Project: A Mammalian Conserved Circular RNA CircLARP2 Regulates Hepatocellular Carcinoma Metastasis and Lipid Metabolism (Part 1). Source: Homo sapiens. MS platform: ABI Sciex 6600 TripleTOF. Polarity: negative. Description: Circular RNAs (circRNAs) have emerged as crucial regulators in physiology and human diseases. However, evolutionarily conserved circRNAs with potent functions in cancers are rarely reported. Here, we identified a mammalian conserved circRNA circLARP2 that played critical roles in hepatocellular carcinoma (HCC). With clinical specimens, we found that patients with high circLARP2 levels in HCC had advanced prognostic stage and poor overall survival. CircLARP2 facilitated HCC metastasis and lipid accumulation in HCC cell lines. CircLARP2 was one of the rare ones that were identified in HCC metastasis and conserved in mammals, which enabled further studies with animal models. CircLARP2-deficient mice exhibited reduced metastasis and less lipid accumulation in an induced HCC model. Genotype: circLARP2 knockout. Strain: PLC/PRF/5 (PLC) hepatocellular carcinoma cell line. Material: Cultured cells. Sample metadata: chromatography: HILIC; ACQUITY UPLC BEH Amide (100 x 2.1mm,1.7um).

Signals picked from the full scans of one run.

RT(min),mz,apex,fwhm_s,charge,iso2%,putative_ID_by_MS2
0.59,740.522,1.7e4,3,1,-,
0.59,700.529,1.6e4,3,-,-,
0.60,714.508,3.5e4,4,1,-,PE 34:2; C39H74NO8P [M-H]-
0.60,688.494,1.7e4,3,1,-,
0.63,365.117,2.2e4,3,1,11,
0.65,764.556,3.1e4,2,-,-,
0.65,687.544,2.5e4,3,-,-,
0.65,765.550,1.6e4,3,-,-,
0.65,761.581,1.4e4,3,-,-,
0.65,287.141,1.1e4,6,1,-,
0.67,61.988,1.2e6,8,-,-,
0.68,255.232,2.7e5,7,1,1,
0.69,371.058,2.2e5,5,1,6,
0.69,283.263,1.3e5,9,1,2,
0.69,180.033,5.0e4,6,-,-,
0.73,199.169,1.7e4,4,1,-,
0.76,171.138,2.1e4,4,1,-,
0.78,157.122,4.6e5,4,1,1,
0.83,143.108,1.3e4,10,-,-,
0.95,277.016,1.1e4,22,1,-,
0.97,351.032,1.0e4,20,1,-,
0.98,293.175,5.1e4,6,1,2,
0.98,236.106,1.6e4,8,-,-,
0.99,80.916,3.0e5,18,-,-,
0.99,78.918,3.0e5,18,-,-,
0.99,236.103,1.6e4,8,-,-,
1.07,456.957,1.1e4,9,1,-,
1.10,454.956,1.3e4,21,-,-,
1.12,456.950,1.4e4,4,-,-,
1.16,456.954,1.4e4,9,-,-,
1.20,729.086,1.6e4,31,1,21,
1.22,353.048,1.2e6,41,1,5,
1.27,101.061,1.2e4,14,1,-,
1.30,129.055,8.0e5,37,1,-,
1.30,281.101,2.0e4,39,1,-,
1.40,111.020,2.0e4,8,1,-,
1.46,355.048,4.8e4,21,-,-,
1.46,729.092,1.2e4,5,-,-,
1.48,166.051,9.9e3,40,-,-,C8H8NO3-
1.50,438.025,9.8e3,23,-,-,
1.60,354.049,1.3e5,10,-,-,
1.60,375.029,1.9e4,40,-,-,
1.61,296.081,1.2e4,9,-,-,
1.64,134.047,1.6e4,14,-,-,
1.68,115.040,8.1e4,40,1,-,
1.84,168.066,2.8e4,32,-,-,pyridoxine; C8H11NO3 [M-H]-
1.84,150.056,1.6e4,31,-,-,
1.92,242.176,1.3e4,12,1,-,C13H24NO3-
1.95,770.570,1.4e4,29,-,-,
1.97,746.513,1.7e4,26,-,-,
1.99,816.578,9.9e3,16,1,-,
2.01,816.574,1.1e4,19,1,-,
2.02,158.061,2.4e4,59,-,-,
2.03,790.556,2.6e4,26,1,19,
2.10,121.029,3.0e4,17,1,-,
2.16,716.523,3.5e4,25,-,-,
2.17,365.116,8.7e4,15,1,5,
2.17,287.140,5.4e4,14,1,-,
2.22,289.101,1.7e4,11,1,-,C15H17N2O2S-
2.23,192.049,6.5e4,12,1,-,C10H10NOS-
2.23,418.067,1.2e4,9,1,-,
2.26,333.091,1.4e4,14,1,-,C16H18N2O4S [M-H]-
2.33,772.534,7.3e4,7,1,75,
2.34,772.528,8.1e4,3,1,-,
2.34,776.557,1.6e4,12,1,-,
2.35,760.527,1.0e4,5,1,-,
2.36,746.513,3.0e5,5,1,-,
2.36,728.554,1.1e4,5,-,-,C41H79NO7P-
2.37,748.526,1.1e5,6,1,24,
2.37,844.608,5.8e4,5,1,18,
2.37,770.569,4.8e4,5,1,-,
2.38,722.511,1.2e5,5,1,18,C41H74NO7P [M-H]-
2.38,720.495,1.9e4,5,1,-,PE O-36:6; C41H72NO7P [M-H]-
2.39,788.525,5.3e4,5,1,-,
2.41,744.554,1.5e5,6,1,-,
2.41,818.589,1.4e5,5,1,11,
2.41,764.524,8.0e4,5,1,-,
2.41,816.576,3.8e4,4,1,-,C44H83NO10P-
2.41,726.542,2.2e4,7,1,-,C41H77NO7P-
2.41,804.589,1.1e4,5,1,24,
2.42,766.536,6.5e4,7,1,-,
2.42,762.510,5.5e4,5,1,-,
2.42,791.549,4.6e4,4,1,17,
2.42,804.577,1.1e4,6,1,24,
2.43,738.507,4.1e4,5,1,-,
2.43,698.513,1.4e4,6,1,-,
2.44,700.527,3.5e4,7,1,-,
2.45,740.523,2.9e4,7,1,-,
2.45,728.537,1.1e4,7,-,-,
2.46,742.538,1.6e5,6,1,-,
2.46,716.523,1.2e5,8,1,10,
2.46,672.495,1.4e4,6,1,20,
2.47,690.505,1.4e4,4,1,9,
2.48,714.508,7.4e4,5,1,-,C39H73NO8P-
2.50,688.492,3.3e4,6,1,-,
2.50,60.017,1.7e4,86,-,-,
2.52,165.055,1.4e4,19,1,-,
2.55,192.049,1.1e5,7,1,4,C10H10NOS-
2.55,333.091,2.4e4,8,1,6,
2.55,289.102,2.4e4,7,1,7,C15H17N2O2S-
2.57,418.069,2.1e4,8,1,6,
2.62,134.047,3.2e4,17,-,-,Adenine; C5H5N5 [M-H]-
2.62,577.158,1.7e4,6,1,9,
2.65,243.062,9.6e4,11,1,-,
2.70,187.042,1.2e4,22,-,-,
2.72,279.038,1.9e5,6,1,26,
2.76,541.173,4.6e4,7,1,-,
2.78,236.092,2.4e4,11,1,2,N-lactoyl-phenylalanine; C12H15NO4 [M-H]-
2.80,302.065,7.5e5,9,1,28,
2.80,506.291,1.0e4,4,-,-,C24H45NO8P-
2.81,333.088,1.0e4,7,-,-,C16H17N2O4S-
2.84,396.131,2.6e4,10,1,5,
2.86,251.093,1.5e4,8,1,-,
2.86,324.084,1.2e4,10,1,40,
2.86,225.025,1.1e4,8,1,-,
2.87,307.110,3.5e4,14,1,-,
2.89,498.286,1.8e4,5,1,-,
2.89,202.108,1.7e4,16,-,-,
2.91,687.542,3.2e5,3,1,5,
2.91,737.535,1.1e5,3,1,33,
2.91,685.530,3.4e4,3,1,-,
2.91,509.287,2.1e4,3,1,-,
2.91,735.520,1.2e4,3,1,-,
2.92,673.528,1.3e4,3,1,9,
2.95,659.512,2.3e4,5,1,9,
3.00,157.036,1.3e5,7,1,1,Allantoin; C4H6N4O3 [M-H]-
3.00,114.031,2.2e4,6,1,-,C3H4N3O2-
3.01,162.042,4.0e4,15,1,-,C6H4N5O-
3.02,204.067,2.6e4,17,-,-,
3.04,896.583,2.4e4,4,1,40,
3.07,524.276,2.6e4,4,-,-,
3.07,329.189,1.0e4,5,1,-,
3.09,506.325,4.1e4,3,1,13,
3.09,556.315,3.6e4,3,1,34,
3.09,500.275,1.2e4,4,1,-,
3.12,436.283,3.4e4,4,1,3,C21H44NO6P [M-H]-
3.13,480.307,4.4e4,5,1,3,
3.13,530.299,3.1e4,4,1,29,
3.14,307.112,1.5e5,4,1,4,
3.14,229.135,1.8e4,4,1,-,
3.17,524.278,1.9e4,4,1,-,
3.22,478.293,2.7e4,4,1,-,
3.22,386.212,2.3e4,5,1,-,
3.22,134.894,2.1e4,45,-,-,
3.23,296.099,2.3e4,6,-,-,C11H14N5O5-
3.23,321.095,1.9e4,4,1,9,
3.25,236.093,7.6e4,4,1,1,N-lactoyl-phenylalanine; C12H15NO4 [M-H]-
3.26,139.984,2.7e4,9,-,-,
3.26,452.276,1.1e4,4,1,-,
3.27,909.550,3.3e4,4,1,-,
3.27,907.535,1.2e4,4,1,-,
3.28,885.549,6.2e5,3,1,25,
3.28,883.534,3.9e5,3,1,-,
3.28,911.561,2.3e4,4,1,-,
3.29,881.521,2.0e4,4,1,-,
3.29,151.026,1.8e4,5,1,-,
3.31,871.534,1.9e4,3,1,-,
3.32,857.519,1.2e5,3,1,-,
3.32,873.549,1.5e4,5,1,-,
3.33,859.536,8.3e4,5,1,-,
3.34,861.549,2.4e5,4,1,12,
3.36,833.521,7.3e4,5,1,-,
3.36,835.531,4.0e4,4,1,12,
3.37,398.263,2.4e4,5,1,-,C20H36N3O5-
3.37,760.513,1.1e4,10,1,13,
3.40,202.108,7.5e4,4,1,1,C9H16NO4-
3.41,275.103,5.3e4,4,1,1,
3.42,227.014,1.4e4,4,1,-,C8H7N2O4S-
3.50,245.093,2.3e5,3,1,1,N-Acetyltryptophan; C13H14N2O3 [M-H]-
3.50,411.106,3.3e4,4,1,33,
3.54,489.237,1.0e4,4,1,8,
3.60,267.073,4.5e5,13,1,1,
3.61,220.064,2.9e4,3,1,6,
3.61,448.309,2.1e4,4,1,6,
3.61,303.049,1.1e4,13,-,-,
3.69,371.093,1.4e5,4,1,2,
3.69,181.050,1.3e5,4,1,1,
3.69,163.040,1.3e4,5,1,-,
3.71,370.098,1.8e4,4,-,-,
3.72,188.093,1.2e4,4,-,-,
3.74,564.251,1.9e4,4,1,-,
3.76,273.129,1.1e4,2,-,-,
3.78,330.147,1.2e5,6,1,-,
3.78,190.053,1.7e4,4,1,-,
3.81,252.087,4.6e5,5,1,1,N-Lactoyl-tyrosine (N-Lac-Tyr); C12H15NO5 [M-H]-
3.83,208.065,2.2e4,4,-,-,C7H14NO4S-
3.83,166.018,2.0e4,3,1,-,
3.83,224.068,1.4e4,5,-,-,
3.83,203.049,1.0e4,5,-,-,
3.84,222.076,7.1e5,4,1,-,
3.84,180.067,7.2e4,5,-,-,
3.84,185.057,3.5e4,3,-,-,
3.84,231.044,2.7e4,3,-,-,C8H11N2O4S-
3.84,241.119,2.3e4,5,1,-,
3.84,178.086,2.0e4,4,1,-,
3.84,197.056,1.1e4,3,1,-,
3.85,249.079,1.9e4,3,-,-,
3.85,216.982,1.2e4,3,-,-,
3.86,187.041,1.0e6,5,1,-,
3.86,189.034,3.9e5,3,1,-,
